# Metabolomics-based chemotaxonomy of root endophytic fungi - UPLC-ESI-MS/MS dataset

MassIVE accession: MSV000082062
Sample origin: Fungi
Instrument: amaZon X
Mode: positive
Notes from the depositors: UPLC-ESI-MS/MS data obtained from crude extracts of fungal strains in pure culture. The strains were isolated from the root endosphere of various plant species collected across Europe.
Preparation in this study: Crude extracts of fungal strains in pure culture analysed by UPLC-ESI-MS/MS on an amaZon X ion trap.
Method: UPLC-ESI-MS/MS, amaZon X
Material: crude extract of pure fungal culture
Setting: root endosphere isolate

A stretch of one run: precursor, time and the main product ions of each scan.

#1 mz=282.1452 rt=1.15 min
109.130; 138 / 135.164; 152 / 149.134; 220 / 163.199; 136 / 177.167; 152 / 191.166; 169 / 245.201; 264 / 247.244; 1000 / 263.173; 402 / 265.185; 757

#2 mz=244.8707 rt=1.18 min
120.075; 883 / 143.028; 140 / 153.062; 124 / 154.947; 181 / 186.170; 1000 / 199.144; 232 / 209.020; 157 / 215.135; 264 / 217.045; 753 / 227.025; 107

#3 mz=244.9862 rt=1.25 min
120.035; 1000 / 144.104; 256 / 155.031; 357 / 185.121; 352 / 199.804; 218 / 209.077; 909 / 214.929; 234 / 217.071; 919 / 226.157; 193 / 226.989; 493

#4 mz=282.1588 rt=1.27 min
135.134; 213 / 149.132; 256 / 163.189; 191 / 177.162; 179 / 191.239; 160 / 247.204; 1000 / 263.204; 410 / 264.149; 129 / 265.227; 719 / 265.971; 119

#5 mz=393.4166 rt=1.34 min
199.132; 115 / 251.151; 121 / 265.189; 125 / 267.161; 287 / 268.134; 1000 / 269.130; 397 / 335.226; 203 / 375.250; 117 / 376.176; 141 / 377.203; 158

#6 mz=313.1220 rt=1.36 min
107.147; 465 / 109.116; 601 / 137.086; 532 / 237.175; 912 / 238.096; 581 / 257.222; 714 / 267.148; 474 / 279.204; 517 / 293.222; 543 / 296.051; 1000

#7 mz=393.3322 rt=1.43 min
185.068; 94 / 199.055; 149 / 251.047; 162 / 267.128; 249 / 268.129; 1000 / 269.138; 381 / 335.185; 120 / 374.305; 126 / 375.337; 190 / 376.144; 216

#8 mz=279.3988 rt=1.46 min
121.065; 181 / 137.086; 235 / 157.080; 418 / 171.087; 466 / 173.073; 156 / 208.100; 172 / 219.190; 167 / 234.166; 206 / 261.142; 423 / 264.071; 1000

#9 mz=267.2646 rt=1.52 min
123.101; 217 / 136.051; 125 / 149.088; 167 / 180.992; 149 / 224.964; 335 / 230.960; 115 / 236.929; 127 / 247.240; 605 / 248.012; 120 / 249.039; 1000

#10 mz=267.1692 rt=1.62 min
129.158; 151 / 137.047; 86 / 177.084; 67 / 180.179; 82 / 193.991; 71 / 224.212; 128 / 225.046; 428 / 247.159; 305 / 248.293; 405 / 249.141; 1000

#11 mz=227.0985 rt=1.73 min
109.101; 94 / 147.057; 195 / 149.073; 142 / 151.013; 66 / 163.053; 85 / 165.093; 71 / 181.135; 61 / 183.038; 157 / 191.054; 583 / 209.083; 1000

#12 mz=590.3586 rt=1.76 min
346.042; 639 / 399.378; 173 / 399.774; 187 / 439.119; 1000 / 440.105; 300 / 465.169; 647 / 466.130; 149 / 483.145; 185 / 528.369; 121 / 571.743; 132

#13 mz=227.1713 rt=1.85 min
131.100; 67 / 133.042; 78 / 147.069; 397 / 149.112; 169 / 162.951; 91 / 167.088; 143 / 183.042; 536 / 191.043; 528 / 207.101; 87 / 209.067; 1000

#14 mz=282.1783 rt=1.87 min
109.098; 145 / 121.089; 121 / 135.111; 185 / 149.105; 207 / 163.055; 150 / 245.202; 268 / 247.234; 994 / 248.202; 132 / 263.169; 555 / 265.217; 1000

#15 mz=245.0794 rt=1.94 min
120.154; 955 / 149.072; 108 / 161.116; 121 / 164.959; 108 / 185.076; 195 / 186.182; 420 / 199.118; 141 / 217.100; 1000 / 224.939; 213 / 227.032; 181

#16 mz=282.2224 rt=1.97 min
109.137; 184 / 135.043; 153 / 149.095; 399 / 163.139; 178 / 165.184; 129 / 245.171; 309 / 247.167; 1000 / 248.204; 137 / 263.153; 268 / 265.190; 980

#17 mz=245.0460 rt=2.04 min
120.085; 664 / 131.021; 160 / 186.224; 756 / 187.175; 264 / 197.052; 237 / 201.119; 174 / 209.049; 169 / 217.069; 1000 / 226.127; 155 / 227.120; 210

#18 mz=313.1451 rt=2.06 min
109.080; 794 / 123.137; 492 / 145.076; 565 / 237.237; 623 / 253.076; 664 / 253.921; 643 / 257.214; 1000 / 293.256; 645 / 294.170; 740 / 295.286; 978

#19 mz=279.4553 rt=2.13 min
135.083; 325 / 157.041; 228 / 171.022; 306 / 208.067; 440 / 243.138; 526 / 244.026; 169 / 245.086; 259 / 261.181; 373 / 262.164; 167 / 263.989; 1000

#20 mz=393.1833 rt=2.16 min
148.990; 301 / 195.054; 111 / 251.185; 300 / 267.124; 370 / 268.145; 1000 / 269.154; 399 / 335.274; 303 / 375.250; 186 / 376.250; 418 / 377.239; 123

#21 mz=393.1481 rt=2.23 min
148.968; 177 / 199.104; 126 / 251.169; 126 / 267.163; 393 / 268.133; 1000 / 269.183; 508 / 279.026; 185 / 335.234; 132 / 375.186; 137 / 376.263; 223

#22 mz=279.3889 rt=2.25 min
157.052; 400 / 171.048; 812 / 191.133; 286 / 208.057; 531 / 234.034; 192 / 236.020; 236 / 245.005; 188 / 245.195; 255 / 261.233; 342 / 264.002; 1000

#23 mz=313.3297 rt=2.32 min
109.102; 1000 / 123.122; 194 / 165.091; 189 / 209.053; 268 / 239.085; 318 / 253.962; 285 / 257.276; 214 / 277.025; 203 / 293.155; 382 / 295.168; 707

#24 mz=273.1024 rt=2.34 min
143.044; 191 / 144.060; 1000 / 203.011; 87 / 227.028; 39 / 227.957; 96 / 231.057; 58 / 244.100; 36 / 245.201; 41 / 255.113; 316 / 256.049; 258

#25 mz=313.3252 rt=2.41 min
123.055; 524 / 137.113; 865 / 207.234; 488 / 237.191; 938 / 253.944; 528 / 257.242; 684 / 266.979; 533 / 277.215; 706 / 282.772; 525 / 295.074; 1000

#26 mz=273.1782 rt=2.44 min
143.038; 342 / 144.049; 1000 / 145.106; 64 / 161.013; 64 / 202.973; 80 / 227.925; 75 / 231.039; 58 / 253.100; 52 / 255.048; 435 / 256.073; 365

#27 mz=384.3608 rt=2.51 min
302.095; 24 / 311.153; 19 / 320.171; 51 / 322.122; 612 / 323.135; 153 / 324.113; 26 / 334.084; 19 / 348.117; 54 / 366.143; 1000 / 367.137; 259

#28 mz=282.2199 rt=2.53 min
111.106; 152 / 121.112; 145 / 135.082; 202 / 149.182; 231 / 163.147; 143 / 165.199; 145 / 245.170; 317 / 247.226; 1000 / 263.162; 588 / 265.197; 961

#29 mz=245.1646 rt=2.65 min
107.128; 125 / 120.071; 825 / 121.147; 136 / 171.105; 127 / 186.203; 1000 / 197.122; 151 / 200.137; 192 / 217.066; 973 / 222.883; 144 / 227.062; 206

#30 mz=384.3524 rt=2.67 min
295.981; 61 / 310.152; 61 / 316.335; 81 / 320.071; 76 / 322.112; 729 / 337.870; 74 / 366.152; 1000 / 367.162; 162 / 368.104; 63 / 370.233; 65

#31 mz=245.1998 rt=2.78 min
120.082; 528 / 144.103; 255 / 159.093; 250 / 186.240; 762 / 199.968; 122 / 201.159; 174 / 208.999; 138 / 214.986; 212 / 217.125; 1000 / 227.068; 215

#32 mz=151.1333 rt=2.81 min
128.928; 180 / 130.987; 1000 / 131.522; 442 / 148.877; 430

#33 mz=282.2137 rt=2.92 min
111.141; 223 / 149.116; 145 / 163.130; 206 / 177.046; 154 / 191.199; 141 / 245.137; 196 / 247.178; 1000 / 248.265; 184 / 263.160; 273 / 265.222; 766

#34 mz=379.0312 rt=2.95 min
159.113; 750 / 195.078; 1000 / 197.045; 673 / 211.044; 650 / 251.094; 768 / 252.166; 832 / 267.969; 935 / 293.234; 995 / 334.055; 994 / 361.032; 675

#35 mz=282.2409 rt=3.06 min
111.114; 107 / 133.072; 129 / 135.068; 145 / 149.127; 123 / 163.175; 159 / 177.172; 196 / 245.181; 270 / 247.214; 1000 / 263.174; 316 / 265.227; 706

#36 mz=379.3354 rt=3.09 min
155.072; 229 / 251.202; 254 / 252.215; 318 / 253.278; 281 / 268.087; 1000 / 269.228; 201 / 309.166; 240 / 334.102; 562 / 360.851; 220 / 362.138; 194

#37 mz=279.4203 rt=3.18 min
145.075; 285 / 157.133; 433 / 171.078; 231 / 220.022; 263 / 243.154; 245 / 245.140; 177 / 250.069; 186 / 261.021; 348 / 263.261; 183 / 264.045; 1000

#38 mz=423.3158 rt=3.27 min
334.991; 524 / 359.090; 583 / 373.897; 646 / 378.974; 531 / 381.193; 547 / 401.995; 540 / 404.011; 1000 / 405.085; 780 / 405.852; 822 / 407.254; 846

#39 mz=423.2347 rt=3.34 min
203.147; 264 / 312.084; 306 / 331.840; 261 / 345.122; 324 / 362.111; 244 / 379.111; 1000 / 379.932; 432 / 403.329; 285 / 405.077; 260 / 408.334; 495

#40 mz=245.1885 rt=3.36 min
120.090; 1000 / 144.033; 122 / 149.132; 69 / 175.080; 68 / 186.239; 396 / 188.965; 106 / 200.005; 83 / 217.098; 516 / 225.236; 68 / 226.996; 97

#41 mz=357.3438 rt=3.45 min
133.088; 1000 / 145.071; 562 / 163.110; 213 / 177.012; 307 / 189.018; 238 / 195.042; 422 / 207.068; 291 / 251.082; 345 / 269.124; 330 / 313.174; 447

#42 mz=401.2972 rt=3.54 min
133.092; 1000 / 145.032; 501 / 177.062; 321 / 189.005; 333 / 195.067; 285 / 207.078; 288 / 251.070; 380 / 295.095; 320 / 313.138; 647 / 357.145; 535

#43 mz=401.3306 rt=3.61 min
133.073; 1000 / 145.075; 442 / 177.055; 352 / 189.079; 207 / 195.107; 224 / 207.077; 297 / 251.106; 331 / 295.075; 269 / 313.104; 464 / 357.160; 478

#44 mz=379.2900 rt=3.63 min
159.164; 646 / 171.078; 643 / 199.004; 973 / 251.052; 951 / 252.197; 817 / 293.205; 783 / 294.148; 634 / 308.180; 688 / 334.189; 905 / 361.059; 1000

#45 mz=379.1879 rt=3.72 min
159.043; 354 / 227.053; 298 / 251.112; 400 / 252.198; 443 / 253.123; 538 / 293.233; 1000 / 328.147; 252 / 361.079; 249 / 362.170; 236 / 363.400; 217

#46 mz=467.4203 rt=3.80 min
317.194; 170 / 334.067; 253 / 335.097; 606 / 344.897; 191 / 405.209; 169 / 420.832; 165 / 423.210; 1000 / 425.300; 188 / 448.151; 257 / 448.952; 209

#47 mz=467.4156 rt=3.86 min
229.960; 235 / 287.022; 255 / 317.108; 462 / 379.085; 651 / 391.773; 246 / 423.170; 1000 / 424.165; 629 / 434.143; 310 / 448.296; 354 / 465.116; 231

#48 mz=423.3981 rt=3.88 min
239.028; 191 / 273.058; 521 / 309.058; 190 / 319.803; 273 / 355.115; 365 / 379.129; 521 / 404.490; 215 / 405.217; 225 / 406.159; 1000 / 413.033; 298

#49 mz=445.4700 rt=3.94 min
133.021; 1000 / 145.076; 662 / 177.047; 807 / 188.970; 427 / 215.069; 438 / 251.061; 643 / 295.105; 422 / 339.163; 415 / 357.154; 857 / 401.213; 711

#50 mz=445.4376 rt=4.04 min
133.069; 1000 / 145.080; 430 / 177.089; 656 / 195.109; 290 / 239.097; 602 / 251.101; 503 / 295.164; 349 / 339.173; 427 / 357.173; 538 / 401.154; 605

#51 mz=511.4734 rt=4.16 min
261.180; 103 / 287.209; 141 / 379.244; 73 / 406.272; 69 / 466.126; 123 / 467.210; 1000 / 468.272; 93 / 470.209; 95 / 493.181; 142 / 499.520; 80

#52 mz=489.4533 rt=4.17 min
145.080; 472 / 176.992; 531 / 189.065; 470 / 195.130; 276 / 215.087; 318 / 239.136; 502 / 251.138; 303 / 295.126; 398 / 401.112; 628 / 445.247; 1000

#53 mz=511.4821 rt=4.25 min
217.092; 210 / 305.183; 207 / 335.241; 221 / 351.178; 202 / 379.221; 408 / 423.075; 280 / 438.178; 268 / 442.834; 275 / 449.174; 432 / 467.272; 1000

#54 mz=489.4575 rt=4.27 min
177.072; 1000 / 189.093; 795 / 215.076; 535 / 239.097; 526 / 251.109; 440 / 295.125; 810 / 339.196; 584 / 383.223; 334 / 401.184; 817 / 445.209; 735

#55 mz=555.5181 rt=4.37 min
216.134; 77 / 243.147; 79 / 333.041; 78 / 348.888; 140 / 361.078; 79 / 423.116; 108 / 424.252; 83 / 449.209; 230 / 493.092; 81 / 511.226; 1000

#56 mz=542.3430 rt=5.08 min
236.047; 534 / 281.979; 541 / 299.021; 377 / 316.012; 524 / 454.187; 747 / 468.178; 1000 / 480.117; 573 / 481.139; 325 / 496.133; 823 / 524.135; 620

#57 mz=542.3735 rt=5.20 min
315.996; 546 / 317.041; 672 / 454.071; 998 / 468.120; 527 / 496.126; 461 / 512.109; 509 / 523.108; 504 / 524.105; 1000 / 525.151; 909 / 526.072; 593

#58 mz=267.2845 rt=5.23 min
192.140; 48 / 193.099; 116 / 202.934; 43 / 225.072; 45 / 229.179; 67 / 230.055; 53 / 231.023; 606 / 247.206; 298 / 248.116; 47 / 249.048; 1000

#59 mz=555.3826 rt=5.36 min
331.209; 227 / 467.209; 253 / 492.169; 535 / 493.128; 355 / 508.000; 334 / 511.232; 1000 / 536.217; 851 / 537.159; 558 / 538.087; 354 / 539.228; 246

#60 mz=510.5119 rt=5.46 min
281.961; 1000 / 283.034; 181 / 284.051; 276 / 286.085; 132 / 341.113; 122 / 426.105; 151 / 427.154; 126 / 492.102; 156 / 493.148; 133 / 494.042; 140

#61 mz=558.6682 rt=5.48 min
267.003; 1000 / 330.012; 712 / 348.997; 496 / 349.366; 233 / 350.220; 251 / 358.295; 186 / 380.269; 216 / 380.853; 634 / 381.265; 309 / 511.134; 189

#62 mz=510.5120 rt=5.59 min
281.999; 1000 / 286.041; 192 / 312.077; 245 / 341.138; 196 / 408.084; 253 / 424.055; 193 / 467.208; 223 / 491.158; 814 / 492.178; 448 / 493.181; 317

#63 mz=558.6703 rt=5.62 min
330.044; 812 / 380.771; 551 / 495.043; 475 / 511.898; 360 / 523.089; 352 / 524.161; 381 / 539.045; 559 / 540.150; 1000 / 541.152; 722 / 542.187; 403

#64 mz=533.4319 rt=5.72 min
292.069; 269 / 388.150; 119 / 401.145; 263 / 406.106; 105 / 419.142; 937 / 420.144; 187 / 497.168; 147 / 505.229; 137 / 515.174; 1000 / 516.161; 189

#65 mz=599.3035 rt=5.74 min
529.000; 306 / 534.952; 335 / 536.136; 285 / 537.165; 720 / 538.275; 489 / 555.212; 969 / 562.352; 359 / 563.169; 319 / 580.125; 1000 / 582.083; 330

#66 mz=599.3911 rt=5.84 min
371.058; 801 / 372.068; 276 / 405.153; 322 / 467.106; 283 / 537.206; 328 / 538.187; 621 / 555.198; 1000 / 562.173; 296 / 581.009; 326 / 582.049; 322

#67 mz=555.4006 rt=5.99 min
493.255; 514 / 511.216; 1000 / 512.218; 419 / 518.109; 271 / 519.054; 358 / 524.022; 610 / 534.101; 368 / 535.817; 302 / 536.184; 931 / 537.244; 601

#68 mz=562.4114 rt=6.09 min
269.069; 492 / 329.116; 511 / 332.103; 1000 / 353.330; 270 / 383.286; 399 / 425.129; 835 / 463.223; 487 / 481.192; 630 / 515.118; 532 / 517.188; 307

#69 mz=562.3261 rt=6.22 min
285.116; 389 / 286.039; 175 / 298.129; 245 / 415.160; 409 / 416.162; 539 / 428.125; 549 / 429.178; 1000 / 446.106; 265 / 447.158; 251 / 543.191; 361

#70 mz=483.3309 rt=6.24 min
251.926; 184 / 253.103; 895 / 422.042; 208 / 447.124; 269 / 448.068; 192 / 451.204; 272 / 464.191; 645 / 465.180; 910 / 466.151; 1000 / 467.170; 396

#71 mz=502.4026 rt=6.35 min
225.113; 117 / 238.008; 59 / 261.063; 67 / 302.048; 324 / 352.150; 46 / 357.145; 173 / 370.133; 1000 / 371.189; 133 / 388.147; 141 / 416.029; 75

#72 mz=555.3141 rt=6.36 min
491.172; 139 / 502.254; 496 / 503.208; 366 / 511.229; 353 / 518.892; 129 / 520.119; 1000 / 521.162; 213 / 536.991; 240 / 538.206; 376 / 539.267; 180

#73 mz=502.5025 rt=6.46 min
225.124; 109 / 302.053; 298 / 352.099; 148 / 357.119; 151 / 370.124; 1000 / 371.215; 224 / 388.108; 214 / 483.197; 198 / 484.215; 156 / 485.087; 190

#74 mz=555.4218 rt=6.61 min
482.199; 308 / 495.260; 262 / 502.201; 415 / 511.203; 1000 / 512.111; 229 / 520.218; 694 / 534.532; 249 / 536.188; 380 / 537.207; 488 / 538.257; 896

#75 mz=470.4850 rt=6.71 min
226.113; 135 / 244.133; 215 / 254.120; 226 / 264.054; 85 / 282.074; 195 / 300.109; 335 / 434.281; 148 / 452.227; 1000 / 453.242; 402 / 454.262; 66

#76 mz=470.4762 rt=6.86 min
244.131; 229 / 254.143; 105 / 300.085; 314 / 433.198; 99 / 434.254; 277 / 435.306; 78 / 451.217; 168 / 452.251; 1000 / 453.238; 458 / 454.210; 116

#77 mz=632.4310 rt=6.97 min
443.111; 32 / 444.129; 54 / 568.072; 34 / 571.154; 54 / 586.301; 36 / 596.252; 45 / 613.254; 175 / 614.229; 1000 / 615.197; 300 / 616.273; 71

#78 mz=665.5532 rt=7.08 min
388.160; 63 / 389.266; 27 / 502.183; 84 / 515.191; 603 / 516.209; 225 / 533.164; 266 / 534.150; 83 / 619.282; 36 / 647.237; 1000 / 648.164; 251

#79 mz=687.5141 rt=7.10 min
280.098; 113 / 410.129; 166 / 412.203; 515 / 425.165; 1000 / 426.203; 138 / 542.174; 803 / 543.198; 144 / 555.175; 909 / 556.154; 142 / 573.153; 99

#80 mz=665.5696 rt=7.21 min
401.191; 102 / 419.246; 36 / 502.222; 101 / 515.221; 953 / 516.216; 349 / 533.148; 440 / 534.141; 100 / 646.537; 67 / 647.232; 1000 / 648.194; 177

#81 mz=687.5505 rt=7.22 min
280.093; 80 / 397.169; 95 / 410.136; 86 / 412.158; 1000 / 413.159; 163 / 414.205; 64 / 542.198; 923 / 543.193; 256 / 555.163; 437 / 556.180; 146

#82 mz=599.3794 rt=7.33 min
305.147; 328 / 467.286; 420 / 511.159; 432 / 555.218; 1000 / 556.229; 551 / 562.200; 337 / 580.222; 701 / 580.996; 283 / 581.213; 656 / 582.229; 304

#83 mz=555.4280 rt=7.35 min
312.177; 502 / 329.030; 360 / 330.183; 806 / 405.176; 431 / 511.189; 783 / 520.238; 494 / 536.182; 350 / 537.195; 788 / 538.164; 1000 / 539.174; 482

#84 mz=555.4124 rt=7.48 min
449.249; 268 / 467.197; 454 / 471.206; 303 / 511.131; 1000 / 520.149; 266 / 536.034; 365 / 537.017; 291 / 537.260; 304 / 538.151; 345 / 539.045; 265

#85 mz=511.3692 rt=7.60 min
295.133; 61 / 429.162; 70 / 441.144; 88 / 451.183; 1000 / 452.212; 257 / 467.209; 152 / 481.290; 90 / 492.238; 114 / 493.235; 136 / 494.194; 105

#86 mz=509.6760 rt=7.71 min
311.099; 87 / 346.191; 335 / 362.174; 139 / 365.165; 91 / 410.167; 898 / 411.156; 252 / 464.226; 209 / 465.245; 76 / 481.242; 1000 / 482.247; 269

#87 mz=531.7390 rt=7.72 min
341.148; 69 / 359.063; 88 / 396.108; 74 / 404.165; 75 / 495.192; 87 / 503.229; 1000 / 504.207; 320 / 505.169; 80 / 513.237; 73 / 516.596; 105

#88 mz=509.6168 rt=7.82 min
311.126; 86 / 346.109; 256 / 362.174; 136 / 365.157; 58 / 410.131; 647 / 411.140; 185 / 464.230; 167 / 481.218; 1000 / 482.237; 158 / 491.207; 153

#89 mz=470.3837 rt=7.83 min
226.119; 138 / 244.098; 334 / 254.075; 102 / 282.068; 116 / 300.146; 416 / 434.219; 122 / 442.233; 84 / 451.241; 99 / 452.250; 1000 / 453.159; 151

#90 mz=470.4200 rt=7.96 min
226.070; 216 / 254.117; 205 / 300.107; 354 / 358.248; 176 / 434.207; 146 / 435.216; 218 / 451.231; 323 / 452.222; 767 / 453.226; 1000 / 454.124; 156

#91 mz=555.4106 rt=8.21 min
267.209; 350 / 455.138; 310 / 473.284; 276 / 490.221; 323 / 511.240; 657 / 512.226; 682 / 536.177; 756 / 537.163; 557 / 538.216; 1000 / 539.078; 423

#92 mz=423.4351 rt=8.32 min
223.072; 446 / 250.928; 308 / 277.147; 291 / 295.130; 1000 / 296.140; 308 / 335.149; 459 / 351.085; 620 / 352.068; 282 / 369.091; 714 / 405.429; 269

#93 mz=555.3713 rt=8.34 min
423.267; 325 / 467.206; 320 / 503.055; 369 / 509.225; 266 / 511.197; 1000 / 512.137; 280 / 535.039; 256 / 536.205; 892 / 537.099; 524 / 538.886; 345

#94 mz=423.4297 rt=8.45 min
133.097; 373 / 265.073; 270 / 283.124; 237 / 335.145; 355 / 337.149; 285 / 349.212; 354 / 351.089; 259 / 379.109; 272 / 387.268; 565 / 405.181; 1000

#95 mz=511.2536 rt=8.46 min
249.069; 202 / 251.065; 93 / 265.019; 221 / 283.065; 759 / 353.112; 123 / 447.173; 97 / 491.158; 1000 / 492.129; 213 / 493.216; 110 / 494.258; 69

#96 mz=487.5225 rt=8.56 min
191.076; 302 / 209.050; 760 / 210.098; 129 / 243.002; 112 / 423.192; 349 / 433.142; 521 / 451.138; 1000 / 452.185; 214 / 469.115; 622 / 470.094; 171

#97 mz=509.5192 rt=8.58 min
249.076; 352 / 265.111; 107 / 283.044; 601 / 284.056; 91 / 353.095; 172 / 447.028; 107 / 447.186; 117 / 491.210; 1000 / 492.190; 337 / 493.234; 165

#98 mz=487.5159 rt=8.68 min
191.108; 262 / 209.087; 873 / 210.108; 144 / 243.089; 178 / 415.213; 172 / 423.201; 292 / 433.198; 433 / 451.158; 1000 / 452.147; 287 / 469.122; 632

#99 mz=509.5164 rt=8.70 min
249.082; 239 / 283.115; 333 / 284.139; 249 / 353.108; 219 / 373.026; 300 / 375.949; 330 / 473.150; 151 / 490.225; 1000 / 491.252; 959 / 492.152; 362

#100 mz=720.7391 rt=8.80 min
294.179; 83 / 312.211; 1000 / 313.177; 167 / 476.167; 140 / 496.209; 236 / 514.187; 95 / 532.162; 79 / 684.310; 93 / 702.348; 483 / 703.352; 139

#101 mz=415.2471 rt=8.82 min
119.105; 1000 / 120.118; 63 / 127.049; 54 / 133.083; 168 / 247.038; 56 / 259.066; 51 / 277.064; 85 / 279.072; 76 / 295.049; 191 / 397.166; 119

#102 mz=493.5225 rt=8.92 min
301.156; 120 / 346.114; 402 / 347.122; 78 / 349.158; 92 / 394.139; 809 / 395.146; 180 / 448.186; 162 / 449.183; 69 / 465.236; 1000 / 466.203; 216

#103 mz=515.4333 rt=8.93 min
227.131; 79 / 265.133; 141 / 347.084; 104 / 368.116; 127 / 396.199; 99 / 403.216; 79 / 487.267; 1000 / 488.176; 200 / 488.397; 120 / 496.929; 119

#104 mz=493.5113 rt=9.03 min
261.098; 102 / 287.126; 401 / 301.150; 109 / 346.172; 472 / 349.152; 106 / 394.162; 815 / 395.179; 238 / 448.208; 214 / 465.231; 1000 / 466.237; 361

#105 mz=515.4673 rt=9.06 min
309.130; 1000 / 379.991; 388 / 382.011; 270 / 468.017; 188 / 469.084; 284 / 487.213; 510 / 496.310; 561 / 497.265; 526 / 498.158; 364 / 513.312; 173

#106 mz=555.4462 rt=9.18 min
419.971; 252 / 467.190; 320 / 474.289; 275 / 475.079; 265 / 478.182; 236 / 511.274; 1000 / 536.120; 283 / 537.249; 532 / 538.081; 262 / 538.615; 472

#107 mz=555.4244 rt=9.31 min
492.085; 387 / 493.179; 361 / 508.169; 702 / 511.168; 1000 / 534.729; 661 / 535.968; 484 / 536.216; 615 / 537.250; 803 / 538.386; 381 / 539.140; 650

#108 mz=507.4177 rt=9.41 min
360.165; 344 / 394.167; 467 / 395.150; 113 / 408.167; 494 / 409.156; 92 / 462.185; 137 / 479.257; 1000 / 480.201; 154 / 489.246; 670 / 490.259; 170

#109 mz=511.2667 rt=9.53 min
284.225; 264 / 423.201; 535 / 438.303; 250 / 441.705; 279 / 467.200; 1000 / 468.141; 314 / 491.194; 412 / 493.342; 395 / 494.237; 251 / 495.285; 261

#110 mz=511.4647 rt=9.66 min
305.129; 200 / 361.202; 185 / 371.088; 282 / 449.213; 357 / 452.170; 186 / 467.223; 1000 / 492.254; 412 / 493.241; 396 / 494.912; 192 / 502.770; 199

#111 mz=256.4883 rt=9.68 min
109.017; 173 / 135.070; 133 / 175.116; 126 / 184.980; 176 / 213.067; 183 / 237.206; 1000 / 238.062; 152 / 238.268; 121 / 242.209; 174 / 254.958; 155

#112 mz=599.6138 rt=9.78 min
201.080; 478 / 329.107; 383 / 363.210; 174 / 401.183; 1000 / 511.202; 289 / 529.079; 244 / 555.201; 484 / 581.268; 171 / 582.203; 209 / 583.342; 514

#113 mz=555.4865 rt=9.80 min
222.058; 338 / 493.255; 588 / 511.242; 1000 / 521.580; 337 / 524.616; 256 / 535.435; 427 / 536.360; 469 / 537.158; 499 / 539.381; 270 / 553.552; 304

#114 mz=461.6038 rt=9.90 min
211.061; 21 / 255.116; 306 / 256.088; 40 / 304.127; 102 / 305.103; 1000 / 306.113; 161 / 307.101; 62 / 445.238; 53

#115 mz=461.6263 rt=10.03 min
255.116; 357 / 304.138; 102 / 305.132; 1000 / 306.130; 165 / 307.092; 56 / 439.123; 47 / 442.300; 99 / 443.268; 87 / 445.186; 782 / 446.239; 89

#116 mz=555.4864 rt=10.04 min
423.267; 742 / 493.189; 836 / 496.312; 667 / 509.101; 571 / 511.190; 947 / 520.297; 529 / 537.218; 1000 / 538.143; 699 / 538.463; 886 / 539.188; 925

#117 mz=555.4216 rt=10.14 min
194.897; 353 / 227.215; 300 / 427.129; 469 / 457.134; 308 / 493.107; 384 / 511.202; 1000 / 536.191; 637 / 537.327; 508 / 538.395; 276 / 539.289; 999

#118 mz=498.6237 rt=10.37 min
144.036; 16 / 236.096; 122 / 237.167; 13 / 480.366; 1000 / 480.716; 21 / 481.357; 352 / 482.360; 51
